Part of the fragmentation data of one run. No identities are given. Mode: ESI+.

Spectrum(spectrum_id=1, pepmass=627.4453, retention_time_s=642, m_z=np.array([117.0914, 155.0818, 174.0722, 186.1283, 203.0936, 232.1144, 249.0659, 261.1388, 322.2071, 331.2131, 351.2260, 389.2512, 409.2712, 438.2890, 447.2964, 448.2898, 467.3156, 496.8369, 503.3174, 505.3351, 506.3394, 525.3519, 542.0272, 563.3798, 621.4247, 624.0369, 624.3848, 625.0430]), intensity=np.array([15, 8, 15, 10, 14, 16, 7, 8, 7, 9, 10, 22, 18, 8, 28, 8, 20, 6, 7, 26, 10, 7, 11, 17, 27, 100, 7, 15]))

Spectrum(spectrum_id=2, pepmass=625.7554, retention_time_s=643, m_z=np.array([331.9550, 389.2539, 393.9727, 413.9828, 415.9736, 447.2911, 455.9874, 475.9964, 477.0007, 477.9920, 478.9920, 540.0082, 541.0118, 558.0178, 559.0223, 622.0326, 623.0353, 623.3826, 624.0368]), intensity=np.array([2, 2, 6, 3, 3, 2, 3, 4, 2, 5, 3, 15, 8, 6, 3, 94, 100, 2, 16]))

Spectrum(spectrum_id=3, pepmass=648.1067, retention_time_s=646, m_z=np.array([117.0939, 232.1159, 337.1066, 338.1103, 389.2510, 409.2665, 467.3181, 505.3458, 563.3898, 648.1114]), intensity=np.array([4, 3, 51, 8, 4, 4, 4, 3, 3, 100]))

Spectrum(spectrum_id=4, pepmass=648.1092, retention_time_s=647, m_z=np.array([99.0826, 117.0917, 157.1025, 157.1238, 174.0723, 175.1334, 204.0962, 232.1114, 332.2193, 337.1072, 338.1106, 380.2505, 380.7427, 389.2489, 409.2715, 438.2922, 438.7908, 439.3002, 447.2942, 467.3093, 505.3386, 525.3522, 563.3793, 621.4345, 648.1107]), intensity=np.array([2, 2, 2, 3, 2, 2, 2, 2, 2, 35, 5, 2, 3, 3, 5, 4, 3, 2, 5, 4, 4, 3, 3, 3, 100]))

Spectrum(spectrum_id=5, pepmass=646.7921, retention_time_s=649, m_z=np.array([117.0914, 157.1006, 157.1238, 174.0716, 175.1328, 203.0957, 215.1454, 232.1162, 233.1767, 337.1064, 351.2202, 365.1468, 371.2363, 380.2486, 389.2553, 409.2653, 409.7717, 438.2898, 447.2946, 448.3019, 467.3108, 496.3303, 505.3360, 525.3524, 525.8525, 563.3628, 621.4197]), intensity=np.array([17, 14, 13, 16, 12, 18, 22, 24, 15, 100, 16, 12, 15, 21, 24, 36, 18, 29, 56, 18, 30, 17, 39, 20, 18, 13, 24]))

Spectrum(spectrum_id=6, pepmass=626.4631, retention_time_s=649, m_z=np.array([117.0928, 477.9967, 478.9959, 540.0075, 541.0126, 542.0141, 559.0201, 622.0323, 623.0344, 623.3840, 624.0370]), intensity=np.array([4, 3, 3, 2, 8, 2, 2, 3, 100, 3, 23]))

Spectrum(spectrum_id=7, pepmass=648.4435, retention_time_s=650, m_z=np.array([117.0918, 174.0738, 203.0947, 204.0910, 232.1124, 337.1062, 338.1080, 342.2192, 380.2437, 380.7523, 389.2529, 409.2695, 409.7734, 438.2881, 438.7959, 447.2974, 448.3002, 458.3111, 467.3165, 467.8140, 496.3299, 496.8330, 505.3341, 525.3556, 563.3798, 564.3858, 621.4196, 648.4456]), intensity=np.array([1, 1, 1, 1, 1, 10, 2, 1, 2, 2, 3, 3, 1, 2, 1, 4, 1, 1, 2, 1, 2, 1, 2, 2, 2, 1, 3, 100]))

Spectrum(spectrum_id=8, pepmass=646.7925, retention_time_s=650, m_z=np.array([117.0926, 174.0725, 175.0716, 175.1348, 203.0950, 232.1151, 233.1803, 313.1989, 337.1058, 371.2406, 380.2495, 380.7506, 389.2520, 409.2679, 409.7733, 438.2862, 438.7931, 447.2960, 467.3111, 496.3308, 496.8379, 505.3394, 506.3406, 525.3503, 525.8589, 563.3717, 621.4245, 622.4219]), intensity=np.array([39, 37, 23, 23, 27, 40, 33, 19, 100, 24, 32, 25, 54, 35, 21, 48, 19, 58, 52, 32, 20, 48, 16, 16, 19, 22, 38, 16]))

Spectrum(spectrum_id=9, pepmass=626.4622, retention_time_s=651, m_z=np.array([117.0919, 175.1340, 477.0011, 477.9988, 478.9930, 540.0093, 541.0125, 559.0272, 622.0349, 623.0353, 623.3808, 624.0379, 624.3871]), intensity=np.array([6, 4, 3, 2, 3, 3, 11, 4, 3, 100, 3, 22, 2]))

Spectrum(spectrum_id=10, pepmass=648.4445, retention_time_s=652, m_z=np.array([117.0918, 174.0735, 186.1247, 249.0658, 313.2005, 331.2121, 337.1080, 338.1116, 342.2232, 380.2452, 389.2530, 409.2719, 409.7713, 438.2897, 438.7932, 447.2975, 448.2977, 467.3125, 467.8147, 496.3285, 505.3402, 506.3384, 525.3563, 554.3685, 563.3817, 621.4156, 622.4236, 648.4444]), intensity=np.array([1, 2, 2, 1, 1, 1, 8, 1, 1, 2, 3, 2, 2, 3, 1, 4, 1, 3, 1, 1, 3, 1, 2, 1, 3, 3, 1, 100]))

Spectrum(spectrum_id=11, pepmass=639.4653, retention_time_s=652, m_z=np.array([117.0921, 175.1354, 186.1256, 233.1746, 313.1952, 331.2092, 342.2221, 351.2285, 371.2415, 380.2477, 380.7483, 389.2520, 409.2681, 409.7688, 438.2917, 438.7914, 447.2971, 448.3007, 467.3091, 467.8093, 468.3189, 496.3334, 496.8367, 505.3415, 525.3593, 554.8768, 563.3781, 621.4257]), intensity=np.array([46, 22, 28, 26, 21, 19, 17, 34, 26, 53, 24, 61, 100, 20, 78, 48, 77, 20, 68, 32, 17, 47, 30, 52, 36, 19, 42, 25]))

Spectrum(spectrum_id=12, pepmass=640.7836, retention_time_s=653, m_z=np.array([117.0911, 157.1055, 175.1336, 186.1254, 233.1769, 313.1992, 331.2097, 342.2222, 351.2266, 351.7307, 371.2389, 380.2477, 380.7509, 389.2553, 409.2684, 409.7733, 438.2904, 438.7933, 447.2961, 467.3119, 467.8146, 496.3329, 496.8309, 505.3390, 525.3511, 545.3715, 563.3817, 621.4228]), intensity=np.array([45, 29, 45, 29, 27, 38, 33, 28, 38, 26, 39, 65, 29, 74, 93, 39, 93, 39, 97, 100, 34, 66, 30, 56, 45, 25, 50, 28]))

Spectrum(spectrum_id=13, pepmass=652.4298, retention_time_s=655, m_z=np.array([155.0780, 175.1350, 249.0638, 290.1513, 337.1068, 338.1096, 389.2530, 505.3369, 563.3823, 621.4193, 648.1036, 648.4437, 648.7785, 649.1143, 649.4478, 649.7758, 650.1189]), intensity=np.array([4, 3, 3, 2, 54, 11, 3, 2, 4, 4, 2, 11, 100, 82, 50, 9, 5]))

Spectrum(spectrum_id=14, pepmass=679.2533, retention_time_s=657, m_z=np.array([270.8700, 288.8815, 290.8799, 337.1055, 338.1129, 365.1379, 366.1420, 677.4094]), intensity=np.array([7, 5, 9, 38, 12, 100, 31, 9]))

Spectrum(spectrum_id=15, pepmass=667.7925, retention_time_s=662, m_z=np.array([115.0780, 117.0931, 157.1043, 174.0724, 244.1684, 380.2481, 389.2429, 409.2717, 409.7682, 438.2920, 447.2970, 467.3179, 496.3337, 496.8354, 505.3413, 525.3586, 554.3787, 563.3782, 621.4229, 667.7902]), intensity=np.array([3, 2, 2, 3, 2, 3, 2, 3, 4, 5, 4, 3, 5, 3, 4, 2, 3, 2, 4, 100]))

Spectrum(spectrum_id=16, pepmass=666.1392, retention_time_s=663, m_z=np.array([99.0834, 117.0892, 174.0721, 175.1356, 232.1147, 261.1341, 342.2169, 351.7253, 380.2502, 389.2560, 409.2712, 409.7718, 438.2919, 438.7889, 447.2953, 467.3075, 467.8192, 468.3077, 468.8183, 496.3314, 505.3268, 525.3427, 525.8600, 563.3749, 612.9055, 621.4186, 663.4770]), intensity=np.array([27, 36, 25, 47, 40, 29, 35, 32, 60, 54, 95, 26, 49, 41, 100, 79, 41, 25, 28, 37, 31, 28, 38, 76, 24, 62, 41]))

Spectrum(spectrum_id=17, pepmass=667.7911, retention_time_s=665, m_z=np.array([99.0805, 117.0916, 186.1260, 203.0939, 244.1659, 313.1982, 351.2325, 371.2461, 380.2491, 389.2561, 400.2624, 409.2663, 409.7706, 429.2844, 438.2880, 438.7873, 447.2974, 467.3126, 467.8153, 496.3334, 505.3382, 525.3503, 525.8513, 554.3738, 563.3778, 621.4222, 666.2114, 667.7915]), intensity=np.array([2, 1, 2, 1, 1, 2, 2, 2, 2, 3, 1, 3, 2, 2, 4, 2, 3, 2, 2, 3, 3, 2, 1, 1, 3, 2, 1, 100]))

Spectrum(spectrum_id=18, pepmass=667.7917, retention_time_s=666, m_z=np.array([99.0819, 115.0758, 117.0919, 174.0738, 175.1335, 186.1273, 313.2014, 331.2131, 342.2237, 351.2246, 371.2460, 380.2474, 389.2514, 409.2730, 409.7695, 438.2918, 438.7886, 447.2910, 448.2956, 467.3135, 467.8130, 496.3344, 496.8339, 505.3366, 525.3484, 563.3827, 621.4210, 667.7918]), intensity=np.array([1, 1, 2, 1, 1, 1, 1, 1, 1, 1, 2, 2, 4, 2, 2, 4, 2, 3, 1, 3, 2, 2, 1, 4, 1, 3, 4, 100]))

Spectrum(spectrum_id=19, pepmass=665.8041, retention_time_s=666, m_z=np.array([117.0910, 157.1031, 174.0735, 175.1334, 186.1244, 232.1135, 313.1974, 331.2085, 351.2312, 380.2489, 389.2522, 409.2667, 409.7696, 438.2875, 438.7907, 447.2975, 448.3001, 467.3133, 467.8098, 496.3338, 496.8264, 505.3404, 506.3424, 525.3566, 554.3709, 554.8756, 563.3758, 621.4203]), intensity=np.array([38, 40, 29, 27, 59, 36, 34, 34, 38, 45, 85, 70, 29, 50, 28, 86, 28, 76, 34, 65, 37, 67, 31, 30, 26, 35, 75, 100]))

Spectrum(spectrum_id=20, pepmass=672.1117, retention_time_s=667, m_z=np.array([174.0709, 203.0957, 209.0356, 232.1143, 233.1142, 250.8652, 286.8886, 288.8751, 290.1497, 307.1063, 447.2979, 563.3801, 621.4287, 667.7975, 668.1263, 668.4621, 668.7953, 669.1237, 669.4470]), intensity=np.array([7, 5, 6, 4, 5, 3, 8, 4, 4, 4, 5, 9, 6, 7, 13, 100, 71, 23, 6]))

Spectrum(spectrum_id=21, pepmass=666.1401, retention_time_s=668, m_z=np.array([117.0910, 157.1034, 175.1342, 186.1258, 215.1486, 233.1725, 313.2004, 331.2103, 351.2293, 371.2390, 380.2471, 380.7561, 389.2533, 409.2700, 409.7743, 438.2908, 438.7914, 447.2961, 467.3105, 467.8151, 496.3350, 496.8365, 505.3382, 525.3520, 554.3766, 563.3810, 621.4217, 622.4266]), intensity=np.array([41, 26, 34, 35, 27, 26, 30, 29, 32, 36, 35, 36, 63, 100, 25, 68, 34, 100, 59, 44, 74, 27, 80, 26, 28, 68, 66, 26]))

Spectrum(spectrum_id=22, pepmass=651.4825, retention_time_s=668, m_z=np.array([87.0443, 99.0824, 101.0965, 108.0863, 115.0742, 117.0930, 137.1075, 157.1227, 166.1253, 175.1339, 186.1267, 195.1517, 233.1771, 331.1979, 337.1063, 338.1108, 389.2525, 447.2947, 487.3313, 505.3353, 563.3838, 621.4272, 648.1093, 648.4429, 648.7828, 649.1170, 649.4471, 649.7894]), intensity=np.array([9, 10, 6, 32, 7, 22, 18, 18, 6, 27, 7, 9, 9, 5, 100, 21, 7, 15, 7, 14, 13, 9, 26, 63, 35, 17, 7, 5]))

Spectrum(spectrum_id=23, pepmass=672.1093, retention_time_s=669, m_z=np.array([115.0741, 175.1334, 203.0914, 247.0481, 249.0633, 261.1363, 268.8736, 286.8883, 307.1076, 365.1451, 366.1483, 367.1406, 447.3005, 481.2282, 505.3307, 539.2733, 563.3721, 621.4286, 655.3527, 667.7892, 668.1255, 668.4603, 668.6948, 668.7961, 669.1277, 669.4547, 669.7939, 669.9420]), intensity=np.array([4, 3, 6, 5, 6, 4, 5, 10, 3, 5, 3, 4, 4, 4, 7, 4, 6, 8, 4, 10, 19, 100, 3, 70, 30, 9, 4, 3]))

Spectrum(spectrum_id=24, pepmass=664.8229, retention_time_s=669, m_z=np.array([117.0911, 157.1068, 174.0714, 175.1329, 186.1241, 215.1451, 313.1985, 342.2250, 371.2438, 380.2488, 389.2513, 409.2699, 409.7686, 429.2860, 438.2897, 438.7950, 447.2955, 448.3019, 467.3124, 467.8115, 496.3378, 496.8378, 505.3393, 506.3373, 525.3559, 525.8541, 563.3801, 621.4227]), intensity=np.array([40, 26, 29, 35, 31, 25, 29, 26, 27, 68, 67, 62, 33, 31, 80, 44, 100, 26, 71, 29, 56, 32, 64, 27, 32, 26, 77, 53]))

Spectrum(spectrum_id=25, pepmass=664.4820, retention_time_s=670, m_z=np.array([117.0913, 175.1330, 186.1245, 233.1722, 313.2003, 351.2283, 371.2408, 380.2474, 380.7486, 389.2521, 409.2705, 409.7727, 429.2804, 438.2915, 438.7915, 447.2950, 467.3061, 467.8173, 496.3318, 496.8345, 497.3359, 505.3412, 506.3388, 525.3531, 525.8548, 554.3730, 563.3799, 621.4187]), intensity=np.array([46, 33, 34, 27, 43, 35, 33, 73, 34, 82, 91, 52, 27, 81, 67, 100, 75, 39, 59, 36, 25, 69, 26, 34, 46, 42, 59, 57]))

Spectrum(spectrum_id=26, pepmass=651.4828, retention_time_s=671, m_z=np.array([81.0315, 87.0454, 99.0827, 108.0870, 115.0764, 117.0930, 137.1077, 157.1021, 157.1221, 175.1341, 186.1241, 195.1459, 233.1778, 291.2188, 313.1978, 331.2125, 337.1066, 338.1090, 389.2554, 447.2999, 505.3341, 563.3823, 564.3837, 621.4221, 648.1089, 648.4421, 648.7732, 649.4412]), intensity=np.array([5, 9, 11, 27, 12, 25, 23, 6, 24, 17, 10, 7, 17, 7, 5, 6, 100, 21, 16, 21, 19, 16, 5, 11, 15, 23, 13, 6]))

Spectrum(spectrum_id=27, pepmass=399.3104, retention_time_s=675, m_z=np.array([115.9663, 117.9583, 133.9766, 161.1345, 248.0730, 264.1029, 325.1493, 352.6750, 353.1837, 353.6815, 397.3033, 399.3095]), intensity=np.array([14, 5, 6, 5, 7, 12, 6, 24, 7, 10, 5, 100]))

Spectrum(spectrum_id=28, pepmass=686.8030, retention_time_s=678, m_z=np.array([117.0907, 157.1239, 186.1225, 232.1160, 261.1400, 313.1975, 337.1069, 349.9948, 351.2238, 380.2554, 389.2554, 409.2701, 438.2941, 447.2989, 466.3046, 467.3105, 496.3291, 503.3236, 505.3403, 525.8572, 554.3712, 554.8733, 563.3739, 621.4146, 679.4655, 686.8048]), intensity=np.array([4, 3, 4, 3, 3, 2, 3, 2, 4, 3, 5, 3, 3, 4, 3, 6, 5, 2, 2, 3, 3, 2, 4, 3, 3, 100]))

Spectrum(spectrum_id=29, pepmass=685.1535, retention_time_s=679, m_z=np.array([157.1239, 186.1236, 215.1486, 232.1130, 233.1745, 322.2108, 331.2085, 337.1136, 351.2329, 380.7547, 389.2528, 409.2698, 409.7701, 438.2885, 438.7903, 447.2922, 448.2984, 467.3121, 496.3364, 505.3358, 563.3750, 583.8943, 621.4197, 679.4603, 680.4671]), intensity=np.array([56, 37, 32, 38, 47, 46, 40, 38, 42, 37, 70, 56, 33, 100, 47, 78, 32, 84, 56, 78, 65, 33, 55, 40, 33]))

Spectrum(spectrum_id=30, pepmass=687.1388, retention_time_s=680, m_z=np.array([99.0811, 117.0907, 313.2017, 331.2111, 337.1058, 351.2336, 371.2398, 380.2365, 380.7503, 389.2518, 409.2723, 409.7695, 429.2773, 438.2917, 438.7929, 447.3008, 448.2995, 467.3123, 496.3337, 496.8321, 505.3404, 525.3490, 525.8531, 554.3714, 563.3755, 621.4175, 679.4605, 687.1389]), intensity=np.array([2, 3, 3, 2, 2, 2, 3, 2, 2, 4, 2, 3, 2, 5, 2, 5, 2, 4, 2, 2, 3, 3, 3, 3, 4, 4, 3, 100]))

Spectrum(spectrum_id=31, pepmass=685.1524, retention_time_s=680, m_z=np.array([157.1037, 175.1360, 186.1228, 232.1230, 233.1767, 290.1567, 313.2034, 351.2262, 380.2401, 380.7477, 389.2513, 409.2676, 409.7693, 438.2873, 447.2927, 448.2959, 467.3143, 467.8138, 496.3334, 496.8343, 505.3394, 506.3462, 525.3544, 554.3751, 554.8724, 563.3776, 621.4224, 679.4600]), intensity=np.array([41, 33, 50, 33, 59, 32, 36, 72, 42, 71, 100, 95, 55, 81, 86, 34, 75, 33, 84, 31, 74, 38, 76, 28, 32, 81, 79, 58]))

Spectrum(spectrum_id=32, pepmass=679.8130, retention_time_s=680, m_z=np.array([115.0775, 115.9648, 117.0910, 186.1233, 331.2138, 337.1060, 338.1107, 365.1382, 366.1412, 380.2478, 389.2534, 409.2693, 438.2909, 438.7827, 447.2925, 467.3064, 467.8196, 496.3292, 496.8370, 505.3396, 506.3352, 554.3757, 563.3773, 612.4106, 621.4196, 676.7880, 677.1135, 677.4124]), intensity=np.array([7, 6, 11, 6, 6, 49, 11, 100, 22, 10, 9, 15, 13, 6, 16, 15, 7, 12, 6, 18, 6, 6, 11, 6, 6, 17, 15, 21]))

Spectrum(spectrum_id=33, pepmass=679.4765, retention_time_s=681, m_z=np.array([117.0929, 175.1348, 186.1251, 337.1054, 338.1083, 351.7309, 365.1376, 366.1379, 371.2402, 380.2467, 389.2509, 409.2681, 438.2907, 438.7951, 439.2958, 447.2950, 467.3110, 496.3303, 505.3344, 525.3497, 554.3765, 563.3840, 621.4206, 676.7884, 677.1223, 677.4086, 677.4506, 679.4682]), intensity=np.array([15, 11, 8, 32, 8, 8, 100, 28, 9, 14, 15, 23, 29, 10, 10, 26, 27, 15, 11, 13, 12, 10, 8, 18, 24, 15, 19, 13]))

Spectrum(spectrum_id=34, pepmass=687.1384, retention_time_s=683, m_z=np.array([117.0877, 175.1341, 273.1896, 313.1989, 342.2197, 351.2307, 371.2455, 380.2475, 380.7488, 389.2509, 409.2690, 409.7726, 438.2906, 438.7891, 447.2954, 467.3081, 467.8112, 496.3330, 496.8279, 505.3382, 525.3514, 554.3742, 563.3745, 621.4226, 641.4399, 679.4672, 680.4722, 687.1378]), intensity=np.array([1, 2, 2, 2, 2, 2, 1, 6, 1, 4, 4, 3, 5, 2, 5, 5, 3, 4, 2, 5, 2, 2, 3, 3, 1, 3, 1, 100]))

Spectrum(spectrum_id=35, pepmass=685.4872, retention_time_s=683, m_z=np.array([117.0926, 157.1041, 157.1211, 186.1236, 232.1149, 233.1756, 244.1656, 331.2141, 351.2285, 380.2465, 389.2541, 409.2680, 438.2896, 438.7952, 447.2968, 467.3077, 467.8100, 487.3245, 496.3305, 496.8387, 505.3404, 525.3544, 554.3716, 554.8754, 563.3822, 621.4297, 679.4592, 680.4691]), intensity=np.array([41, 35, 21, 25, 25, 28, 24, 27, 40, 51, 64, 69, 90, 27, 100, 67, 56, 25, 81, 27, 56, 65, 37, 26, 61, 45, 74, 31]))

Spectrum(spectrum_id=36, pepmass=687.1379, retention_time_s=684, m_z=np.array([117.0923, 157.1041, 175.1339, 186.1249, 233.1774, 313.2011, 351.2252, 371.2443, 380.2466, 380.7502, 389.2505, 409.2696, 409.7698, 438.2898, 438.7912, 447.2938, 467.3116, 467.8143, 496.3268, 496.8357, 505.3360, 506.3357, 525.3491, 554.3762, 563.3799, 621.4204, 679.4628, 687.1383]), intensity=np.array([2, 2, 1, 2, 1, 2, 2, 2, 4, 1, 2, 5, 2, 4, 3, 4, 6, 3, 3, 2, 3, 1, 2, 2, 4, 3, 5, 100]))

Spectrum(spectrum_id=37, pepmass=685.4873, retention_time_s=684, m_z=np.array([117.0912, 175.1331, 186.1258, 233.1773, 313.2028, 351.2276, 371.2440, 380.2449, 389.2553, 409.2705, 409.7682, 438.2909, 438.7890, 447.2964, 448.2974, 467.3133, 467.8120, 496.3334, 496.8336, 503.3227, 505.3358, 525.3560, 525.8503, 554.3743, 563.3766, 583.3967, 621.4210, 679.4618]), intensity=np.array([53, 43, 27, 30, 49, 36, 35, 56, 68, 85, 40, 100, 39, 96, 26, 63, 29, 49, 42, 27, 85, 47, 33, 46, 67, 31, 65, 59]))

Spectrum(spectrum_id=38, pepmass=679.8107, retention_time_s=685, m_z=np.array([117.0921, 157.1039, 157.1234, 175.1339, 186.1242, 233.1738, 313.1989, 337.1049, 351.2230, 365.1378, 366.1451, 380.2467, 389.2558, 409.2682, 409.7711, 438.2874, 438.7894, 447.2970, 467.3128, 467.8125, 496.3346, 505.3369, 525.3570, 525.8535, 554.3772, 563.3830, 621.4200, 677.4143]), intensity=np.array([18, 12, 12, 16, 16, 13, 13, 58, 15, 100, 31, 32, 23, 45, 15, 43, 20, 36, 32, 17, 24, 29, 20, 20, 14, 19, 17, 13]))

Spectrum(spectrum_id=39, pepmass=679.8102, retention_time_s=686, m_z=np.array([117.0915, 175.1326, 186.1242, 233.1766, 313.2002, 331.2124, 337.1049, 342.2230, 351.2257, 365.1383, 366.1418, 380.2489, 389.2501, 409.2702, 409.7682, 429.2818, 438.2919, 438.7943, 447.2947, 467.3099, 496.3312, 496.8352, 505.3378, 525.3539, 554.3721, 563.3792, 583.3965, 621.4182]), intensity=np.array([22, 14, 12, 12, 11, 11, 31, 12, 14, 100, 24, 29, 21, 40, 17, 11, 42, 21, 48, 33, 36, 19, 32, 23, 12, 23, 11, 17]))

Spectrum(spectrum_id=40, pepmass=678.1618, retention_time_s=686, m_z=np.array([117.0921, 175.1336, 186.1261, 313.2008, 337.1063, 338.1104, 342.2205, 365.1375, 366.1412, 371.2401, 380.2478, 380.7464, 389.2539, 409.2664, 409.7696, 438.2913, 438.7902, 447.2910, 467.3101, 467.8110, 496.3305, 505.3371, 525.3591, 525.8533, 554.3748, 563.3730, 583.3981, 621.4252]), intensity=np.array([19, 22, 16, 16, 60, 11, 13, 100, 30, 13, 34, 14, 25, 42, 18, 46, 37, 27, 51, 24, 30, 29, 15, 14, 20, 15, 12, 14]))

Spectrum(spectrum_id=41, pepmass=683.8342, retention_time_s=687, m_z=np.array([117.0926, 175.1342, 186.1253, 233.1745, 313.1996, 342.2210, 351.2244, 371.2397, 380.2487, 380.7515, 389.2512, 409.2684, 409.7686, 438.2907, 438.7929, 447.2928, 467.3115, 467.8154, 496.3337, 496.8323, 505.3379, 525.3502, 525.8484, 554.3714, 563.3781, 621.4212, 622.4210, 679.4639]), intensity=np.array([48, 33, 49, 27, 33, 28, 30, 34, 56, 27, 62, 69, 49, 100, 65, 83, 89, 44, 59, 35, 65, 54, 35, 31, 47, 63, 33, 72]))

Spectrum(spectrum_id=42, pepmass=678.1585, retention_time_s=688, m_z=np.array([117.0922, 175.1337, 186.1234, 313.1985, 331.2112, 337.1062, 351.2253, 365.1380, 366.1402, 380.2476, 380.7471, 389.2516, 409.2686, 409.7739, 438.2913, 438.7861, 447.2948, 467.3122, 467.8094, 496.3318, 496.8312, 505.3374, 525.3536, 525.8508, 554.3790, 554.8759, 563.3775, 621.4200]), intensity=np.array([24, 13, 13, 16, 13, 65, 27, 100, 29, 29, 17, 34, 54, 17, 49, 24, 52, 54, 26, 37, 19, 24, 36, 15, 16, 13, 19, 27]))

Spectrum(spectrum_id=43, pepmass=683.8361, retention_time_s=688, m_z=np.array([117.0921, 157.1033, 175.1327, 233.1723, 313.2032, 331.2080, 351.2270, 371.2393, 380.2464, 380.7479, 389.2539, 409.2706, 409.7704, 438.2901, 438.7929, 447.2963, 467.3104, 467.8120, 496.3348, 496.8340, 505.3358, 525.3510, 525.8541, 545.3686, 563.3777, 621.4214, 679.4642, 680.4617]), intensity=np.array([75, 27, 39, 23, 27, 26, 33, 34, 78, 24, 78, 91, 41, 100, 44, 70, 100, 32, 75, 51, 71, 44, 33, 27, 87, 68, 72, 35]))

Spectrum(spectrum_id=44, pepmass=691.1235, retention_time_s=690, m_z=np.array([249.0644, 621.4162, 679.4575, 687.1364, 687.4725, 687.8085, 688.1425, 688.4761, 688.8065]), intensity=np.array([2, 2, 2, 12, 100, 68, 37, 7, 3]))

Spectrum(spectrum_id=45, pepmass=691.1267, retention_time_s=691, m_z=np.array([249.0670, 307.1037, 505.3367, 621.4223, 679.4610, 686.8016, 687.1400, 687.4724, 687.8072, 688.1418, 688.4744, 688.8060]), intensity=np.array([3, 2, 2, 2, 3, 3, 14, 100, 77, 40, 14, 4]))

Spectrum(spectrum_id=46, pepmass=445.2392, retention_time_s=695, m_z=np.array([179.0716, 315.1014, 333.1082, 343.1651, 389.1769, 399.2366, 443.2820, 443.3378, 445.2406]), intensity=np.array([5, 8, 8, 5, 14, 6, 6, 100, 37]))

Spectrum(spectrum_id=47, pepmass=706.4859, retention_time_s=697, m_z=np.array([117.0914, 157.1060, 175.1367, 186.1259, 203.0953, 215.1479, 313.2021, 331.2190, 365.1349, 366.1416, 380.2502, 389.2538, 400.2493, 409.7691, 438.2892, 438.7897, 447.2985, 467.3130, 467.8213, 481.3014, 496.3278, 496.8308, 505.3321, 525.3514, 563.3783, 621.4314, 679.4590, 706.4842]), intensity=np.array([7, 2, 2, 4, 3, 2, 3, 2, 38, 8, 5, 4, 2, 4, 5, 3, 5, 5, 2, 2, 4, 2, 4, 5, 3, 3, 3, 100]))

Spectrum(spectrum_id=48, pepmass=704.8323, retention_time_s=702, m_z=np.array([117.0922, 175.1337, 186.1264, 313.2028, 331.2076, 365.1371, 366.1394, 380.2476, 380.7471, 389.2508, 409.2695, 409.7655, 438.2849, 438.7907, 447.2925, 467.3076, 467.8143, 496.3282, 496.8356, 505.3371, 525.3473, 525.8568, 554.3740, 554.8698, 563.3798, 583.3891, 621.4211, 679.4604]), intensity=np.array([23, 20, 25, 22, 24, 100, 19, 41, 24, 45, 50, 24, 60, 19, 31, 69, 24, 44, 24, 45, 36, 18, 17, 21, 30, 21, 40, 30]))

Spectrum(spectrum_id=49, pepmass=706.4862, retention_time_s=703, m_z=np.array([157.1084, 175.1331, 186.1264, 313.2021, 351.2274, 365.1369, 371.2435, 380.2473, 380.7531, 389.2523, 409.2664, 409.7676, 438.2902, 438.7918, 447.2957, 467.3132, 467.8109, 496.3326, 496.8340, 505.3350, 525.3530, 554.3752, 554.8763, 563.3763, 621.4222, 679.4659, 680.4572, 706.4854]), intensity=np.array([2, 2, 2, 2, 3, 8, 2, 4, 2, 3, 4, 3, 4, 3, 3, 5, 2, 4, 3, 3, 2, 2, 2, 2, 4, 4, 2, 100]))

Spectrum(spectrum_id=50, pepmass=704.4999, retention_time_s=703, m_z=np.array([117.0916, 175.1339, 186.1241, 331.2138, 351.2256, 365.1375, 371.2422, 380.2477, 389.2509, 409.2671, 409.7707, 438.2887, 438.7894, 447.2953, 467.3087, 467.8170, 496.3324, 496.8348, 505.3383, 525.3535, 525.8585, 554.3770, 563.3824, 583.3917, 583.8992, 621.4224, 622.4319, 679.4661]), intensity=np.array([43, 32, 35, 22, 56, 100, 25, 69, 69, 72, 28, 66, 26, 97, 69, 37, 77, 44, 64, 43, 26, 25, 46, 25, 21, 40, 24, 68]))

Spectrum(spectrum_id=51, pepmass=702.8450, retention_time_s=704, m_z=np.array([117.0920, 157.1210, 175.1340, 233.1759, 313.1986, 365.1394, 371.2384, 380.2476, 380.7515, 389.2547, 409.2690, 409.7714, 438.2882, 438.7890, 447.2944, 448.2978, 467.3120, 467.8149, 496.3308, 496.8350, 505.3340, 525.3501, 525.8519, 554.3730, 563.3780, 612.4148, 621.4203, 679.4623]), intensity=np.array([65, 33, 28, 33, 29, 61, 35, 61, 35, 87, 63, 48, 97, 38, 100, 34, 80, 49, 84, 34, 43, 67, 50, 28, 58, 32, 69, 62]))

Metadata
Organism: Homo sapiens
Mass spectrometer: maXis
Preparation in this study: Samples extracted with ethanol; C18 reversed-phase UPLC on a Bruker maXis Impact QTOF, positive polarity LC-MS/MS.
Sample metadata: method: C18 RP-UPLC maXis Impact positive mode; clinical group: healthy late preterm infant; material: skin swab
